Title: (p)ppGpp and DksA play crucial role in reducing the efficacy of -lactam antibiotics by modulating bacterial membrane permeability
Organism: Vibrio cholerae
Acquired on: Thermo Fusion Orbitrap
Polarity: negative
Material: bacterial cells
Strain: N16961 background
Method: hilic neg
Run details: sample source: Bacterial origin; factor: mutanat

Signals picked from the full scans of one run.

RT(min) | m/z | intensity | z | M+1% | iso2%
0.05 | 136.8618 | 2.6e4 | - | - | -
0.08 | 125.9001 | 3.5e4 | - | - | -
0.08 | 167.8366 | 2.9e4 | - | - | -
0.08 | 125.8989 | 2.7e4 | - | - | -
0.08 | 153.8685 | 1.8e4 | - | - | -
0.11 | 199.8050 | 9.4e3 | - | - | -
0.11 | 166.8365 | 5.7e3 | - | - | -
0.17 | 213.0558 | 1.5e4 | - | - | -
0.17 | 490.5911 | 5.7e3 | - | - | -
0.17 | 93.0092 | 5.3e3 | - | - | -
0.20 | 186.8835 | 5.2e3 | - | - | -
0.23 | 158.8466 | 1.5e4 | - | - | -
0.23 | 161.8423 | 9.6e3 | - | - | -
0.23 | 208.9310 | 6.0e3 | - | - | -
0.26 | 220.8533 | 1.5e4 | - | - | -
0.26 | 218.9598 | 1.1e4 | - | - | -
0.26 | 184.8864 | 7.0e3 | - | - | -
0.26 | 187.8609 | 5.1e3 | - | - | -
0.26 | 212.9209 | 5.0e3 | - | - | -
0.29 | 222.8503 | 9.5e3 | - | - | -
0.29 | 526.6619 | 5.4e3 | - | - | -
0.29 | 200.1737 | 5.3e3 | - | - | -
0.29 | 430.6742 | 4.8e3 | - | - | -
0.29 | 460.5991 | 4.7e3 | - | - | -
0.29 | 192.8633 | 4.6e3 | - | - | -
0.32 | 85.9994 | 5.3e3 | - | - | -
0.32 | 145.1118 | 5.2e3 | - | - | -
0.32 | 210.9627 | 4.6e3 | - | - | -
0.35 | 498.6622 | 5.6e3 | - | - | -
0.35 | 244.8898 | 4.4e3 | - | - | -
0.38 | 102.0640 | 4.9e3 | - | - | -
0.38 | 488.5516 | 4.8e3 | - | - | -
0.38 | 110.0246 | 4.6e3 | - | - | -
0.41 | 173.5508 | 6.4e3 | - | - | -
0.41 | 298.9111 | 5.4e3 | - | - | -
0.41 | 492.5885 | 5.3e3 | - | - | -
0.41 | 296.8824 | 5.0e3 | - | - | -
0.44 | 462.5967 | 5.8e3 | - | - | -
0.44 | 340.7674 | 4.9e3 | - | - | -
0.44 | 538.6799 | 4.5e3 | - | - | -
